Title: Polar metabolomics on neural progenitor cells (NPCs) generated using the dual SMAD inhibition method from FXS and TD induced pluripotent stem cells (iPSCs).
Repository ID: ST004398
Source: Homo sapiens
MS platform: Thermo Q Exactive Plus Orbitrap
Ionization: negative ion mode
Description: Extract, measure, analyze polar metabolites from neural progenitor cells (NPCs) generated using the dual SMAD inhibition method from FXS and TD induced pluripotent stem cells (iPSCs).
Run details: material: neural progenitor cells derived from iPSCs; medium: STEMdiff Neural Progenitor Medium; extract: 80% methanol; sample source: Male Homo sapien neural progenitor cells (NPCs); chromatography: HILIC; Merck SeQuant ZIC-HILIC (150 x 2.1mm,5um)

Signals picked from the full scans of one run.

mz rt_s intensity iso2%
296.983 663 3.3e5 -
177.041 663 3.3e5 -
158.071 663 2.7e5 -
212.989 663 2.6e5 -
142.040 663 2.4e5 -
230.999 663 2.3e5 -
169.051 663 2.2e5 -
310.979 663 2.1e5 -
218.068 663 2.1e5 -
185.046 663 1.8e5 -
213.001 663 1.6e5 -
215.068 663 1.4e5 -
215.057 663 1.2e5 -
134.046 664 2.3e5 -
244.084 664 1.7e5 -
122.071 664 1.6e5 -
259.095 664 1.6e5 -
172.070 664 1.5e5 -
254.991 664 1.5e5 -
131.043 664 1.3e5 -
186.041 664 1.2e5 -
149.071 664 1.2e5 -
262.057 666 5.0e5 -
215.093 666 1.8e5 -
188.093 666 1.8e5 -
110.043 667 3.5e5 -
183.067 667 3.1e5 -
191.093 667 2.8e5 -
204.088 667 2.7e5 -
176.082 667 2.1e5 -
218.104 667 1.7e5 -
259.023 667 1.6e5 -
678.986 667 1.4e5 -
125.071 667 1.2e5 -
244.046 668 1.3e5 -
168.990 669 5.6e5 -
398.956 669 3.4e5 -
84.019 669 2.7e5 -
94.040 669 1.7e5 -
478.923 669 1.7e5 -
137.054 669 1.7e5 -
700.969 669 1.5e5 -
339.992 670 8.3e5 3
480.931 670 1.9e5 -
360.971 670 9.0e5 3
458.949 672 4.5e5 -
205.035 672 3.5e5 -
83.012 672 1.1e5 -
604.071 672 5.1e5 7
236.903 672 1.6e5 -
254.913 673 4.7e5 -
135.030 676 2.3e5 -
168.041 676 1.9e5 -
251.470 676 1.4e5 -
88.987 676 1.2e5 -
220.084 676 1.1e5 -
108.032 676 1.1e5 -
481.978 676 7.9e5 3
314.880 676 1.3e5 -
156.041 677 1.1e5 -
336.888 679 1.2e5 -
125.034 680 9.8e5 -
175.024 680 8.7e5 -
216.928 680 5.6e5 -
119.060 680 3.3e5 -
369.000 680 2.9e5 -
126.030 680 2.8e5 -
134.046 680 2.6e5 -
402.046 680 2.6e5 -
93.044 680 1.6e5 -
247.010 680 1.2e5 -
106.036 680 1.2e5 -
402.056 683 3.9e5 -
286.068 685 5.3e5 3
191.028 685 1.6e5 -
135.029 685 1.5e5 -
191.012 688 1.5e5 -
154.998 688 1.3e5 -
312.892 695 2.1e5 -
444.070 695 1.3e5 -
228.089 696 4.3e5 -
229.084 696 2.4e5 -
232.084 696 2.3e5 -
237.089 696 2.3e5 -
226.073 696 2.3e5 -
230.068 696 2.2e5 -
241.084 696 2.2e5 -
131.081 696 2.2e5 -
240.089 696 2.1e5 -
185.046 696 1.8e5 -
223.073 696 1.8e5 -
220.084 696 1.7e5 -
238.910 696 1.7e5 -
257.116 696 1.7e5 -
137.054 696 1.6e5 -
220.900 696 1.4e5 -
180.041 696 1.4e5 -
123.038 696 1.4e5 -
221.068 696 1.3e5 -
280.096 696 1.3e5 -
259.095 696 1.2e5 -
282.112 696 1.2e5 -
227.068 696 1.2e5 -
271.095 696 1.2e5 -
229.073 696 1.2e5 -
235.083 696 1.1e5 -
103.998 696 1.1e5 -
135.030 698 2.8e5 -
260.893 698 1.2e5 -
234.914 698 2.8e5 -
96.959 699 7.7e5 -
174.946 701 8.0e5 -
252.924 701 4.3e5 -
198.917 701 1.6e5 -
122.032 705 1.4e5 -
404.132 705 1.4e5 -
254.991 706 2.2e5 -
126.055 706 1.4e5 -
146.045 709 1.8e5 -
218.030 709 1.8e5 -
248.024 711 3.2e5 -
204.033 711 2.8e5 -
390.116 711 1.2e5 -
579.028 714 7.5e5 5
237.007 714 2.9e5 3
135.030 714 2.5e5 -
143.035 714 1.2e5 -
122.966 715 1.2e5 -
386.034 716 9.2e5 8
521.984 716 4.9e5 -
240.871 716 1.5e5 -
330.902 716 1.4e5 -
238.870 716 1.3e5 -
376.100 716 1.2e5 -
238.898 716 1.2e5 -
147.030 718 5.4e5 -
117.019 718 5.2e5 -
232.084 718 3.9e5 -
241.084 718 3.7e5 -
230.068 718 2.9e5 -
201.089 718 2.6e5 -
227.068 718 2.2e5 -
269.116 718 2.1e5 -
220.084 718 1.9e5 -
273.111 718 1.9e5 -
251.105 718 1.8e5 -
221.068 718 1.8e5 -
139.061 718 1.5e5 -
234.100 718 1.5e5 -
229.073 718 1.5e5 -
543.951 718 1.4e5 20
257.080 718 1.4e5 -
233.068 718 1.4e5 -
171.030 718 1.4e5 -
254.105 718 1.4e5 -
149.071 718 1.3e5 -
238.073 718 1.2e5 -
256.095 718 1.2e5 -
222.078 718 1.2e5 -
85.039 718 1.1e5 -
172.062 719 1.0e6 -
184.062 719 6.6e5 -
94.003 719 5.7e5 -
183.067 719 5.3e5 -
174.078 719 4.8e5 -
158.035 719 4.1e5 -
89.013 719 3.9e5 -
162.030 719 3.5e5 -
118.003 719 3.0e5 -
145.013 719 2.9e5 -
117.045 719 2.7e5 -
218.104 719 2.2e5 -
136.961 719 2.1e5 -
119.035 719 2.0e5 -
192.077 719 2.0e5 -
180.041 719 2.0e5 -
194.056 719 1.9e5 -
139.014 719 1.9e5 -
79.029 719 1.7e5 -
158.054 719 1.7e5 -
188.046 719 1.5e5 -
168.077 719 1.5e5 -
195.052 719 1.5e5 -
96.044 719 1.4e5 -
107.060 719 1.3e5 -
209.067 719 1.3e5 -
151.070 719 1.2e5 -
152.082 719 1.2e5 -
199.097 719 1.1e5 -
233.030 721 4.5e5 -
76.003 721 3.7e5 -
115.014 721 3.5e5 -
168.041 721 2.4e5 -
76.987 721 2.1e5 -
141.066 721 1.9e5 -
156.041 721 1.9e5 -
129.029 721 1.8e5 -
172.070 721 1.7e5 -
84.027 721 1.5e5 -
187.081 721 1.4e5 -
83.012 721 1.2e5 -
118.950 722 2.5e5 -
497.067 723 2.7e5 9
196.928 724 1.7e5 -
156.942 724 1.2e5 -
176.941 725 2.8e5 -
140.964 731 2.1e5 -
226.073 731 2.7e5 -
173.046 732 8.8e5 -
178.061 732 6.7e5 -
213.089 732 5.0e5 -
135.030 732 5.0e5 -
159.030 732 4.2e5 -
147.030 732 3.5e5 -
135.019 732 3.5e5 -
211.073 732 3.4e5 -
230.105 732 3.1e5 -
199.073 732 3.0e5 -
169.051 732 2.9e5 -
239.105 732 2.5e5 -
155.035 732 2.3e5 -
244.084 732 2.3e5 -
180.041 732 2.2e5 -
311.169 732 2.1e5 -
257.116 732 1.9e5 -
144.019 732 1.9e5 -
93.044 732 1.8e5 -
76.987 732 1.7e5 -
197.057 732 1.6e5 -
172.070 732 1.6e5 -
109.003 732 1.6e5 -
160.070 732 1.6e5 -
108.032 732 1.5e5 -
186.066 732 1.5e5 -
216.052 732 1.5e5 -
125.071 732 1.4e5 -
231.100 732 1.4e5 -
121.059 732 1.3e5 -
201.041 732 1.3e5 -
209.067 732 1.3e5 -
256.095 732 1.1e5 -
122.043 732 1.1e5 -
192.088 732 1.1e5 -
134.054 732 1.1e5 -
158.943 734 3.6e5 -
136.948 734 3.6e5 -
104.024 734 3.1e5 -
135.038 734 1.6e5 -
137.071 734 1.3e5 -
265.148 735 2.4e5 -
170.996 737 2.2e5 -
140.011 737 1.2e5 -
83.012 737 1.1e5 -
325.185 738 2.9e5 -
162.959 740 2.3e5 -
180.957 740 1.9e5 -
224.916 740 1.6e5 -
153.066 741 6.5e5 -
154.946 741 2.9e5 -
122.966 741 1.5e5 -
129.038 741 1.4e5 -
208.934 741 1.3e5 -
169.097 741 1.2e5 -
176.082 742 2.8e5 -
147.055 742 2.3e5 -
246.100 742 2.1e5 -
323.146 742 1.9e5 -
108.032 742 1.7e5 -
186.041 742 1.4e5 -
232.925 742 1.4e5 -
215.057 742 1.4e5 -
119.035 742 1.3e5 -
173.957 745 1.4e5 -
191.057 748 7.3e5 -
201.078 748 6.9e5 -
158.046 748 6.1e5 -
117.019 748 6.1e5 -
228.089 748 4.9e5 -
225.089 748 4.6e5 -
204.089 748 4.1e5 -
229.084 748 3.8e5 -
158.071 748 3.4e5 -
143.035 748 3.3e5 -
148.062 748 3.2e5 -
240.089 748 2.5e5 -
242.105 748 2.4e5 -
259.095 748 2.1e5 -
170.046 748 2.1e5 -
223.073 748 2.1e5 -
164.065 748 2.0e5 -
187.073 748 2.0e5 -
139.014 748 1.9e5 -
182.046 748 1.9e5 -
168.077 748 1.9e5 -
123.038 748 1.8e5 -
187.081 748 1.8e5 -
139.061 748 1.6e5 -
137.071 748 1.6e5 -
156.041 748 1.5e5 -
176.065 748 1.5e5 -
217.084 748 1.5e5 -
215.057 748 1.4e5 -
167.045 748 1.4e5 -
119.043 748 1.3e5 -
134.054 748 1.3e5 -
238.084 748 1.3e5 -
190.081 748 1.2e5 -
238.073 748 1.1e5 -
151.070 748 1.1e5 -
148.070 748 1.1e5 -
86.023 750 9.2e5 -
94.003 750 8.9e5 -
137.054 750 2.0e5 -
96.044 750 1.3e5 -
461.990 752 1.8e5 -
196.062 754 4.4e5 -
224.094 754 1.7e5 -
101.034 754 1.4e5 -
233.068 754 1.3e5 -
425.039 754 1.3e5 -
249.089 754 1.2e5 -
88.003 754 1.2e5 -
579.991 754 1.6e5 -
241.054 755 7.0e5 -
685.098 755 3.7e5 -
128.526 755 3.7e5 -
173.008 755 2.4e5 -
423.040 755 2.3e5 -
441.985 755 2.0e5 -
129.037 755 1.8e5 -
80.016 755 1.8e5 -
182.963 755 1.5e5 -
284.041 756 7.0e5 -
641.133 756 4.4e5 10
419.988 756 2.8e5 -
380.029 756 2.2e5 -
362.019 756 1.6e5 -
679.086 756 1.4e5 -
137.531 757 2.2e5 -
113.023 757 1.5e5 -
130.050 757 1.4e5 -
426.025 757 1.1e5 -
424.036 757 1.0e6 -
502.014 757 7.3e5 -
320.043 757 5.1e5 -
364.026 757 4.9e5 -
328.048 757 3.3e5 -
358.019 757 2.1e5 -
501.017 757 1.9e5 -
504.002 757 1.3e5 -
320.078 758 3.9e5 -
146.045 758 3.6e5 -
418.041 758 2.0e5 -
364.014 758 1.7e5 -
386.008 758 1.4e5 -
320.002 758 1.3e5 -
78.958 760 9.9e5 -
147.030 760 4.5e5 -
117.020 760 4.5e5 -
115.014 760 3.8e5 -
84.019 760 3.3e5 -
229.084 760 2.5e5 -
76.987 760 2.5e5 -
79.029 760 2.4e5 -
118.003 760 2.3e5 -
440.009 760 2.2e5 -
124.014 760 2.2e5 -
84.027 760 2.1e5 -
242.104 760 1.9e5 -
123.038 760 1.6e5 -
170.046 760 1.6e5 -
221.067 760 1.5e5 -
85.039 760 1.5e5 -
92.013 760 1.4e5 -
158.054 760 1.4e5 -
149.082 760 1.4e5 -
217.084 760 1.4e5 -
121.003 760 1.4e5 -
122.054 760 1.3e5 -
167.045 760 1.3e5 -
87.019 760 1.3e5 -
83.012 760 1.2e5 -
125.071 760 1.1e5 -
440.022 760 5.7e5 -
483.987 760 1.2e5 -
462.004 761 3.1e5 -
244.084 761 1.9e5 -
215.068 761 1.7e5 -
119.035 761 1.6e5 -
234.099 761 1.6e5 -
201.089 761 1.5e5 -
197.057 761 1.5e5 -
176.065 761 1.5e5 -
106.036 761 1.4e5 -
108.032 761 1.4e5 -
207.052 761 1.3e5 -
156.041 761 1.3e5 -
165.066 761 1.3e5 -
160.070 761 1.2e5 -
121.059 761 1.2e5 -
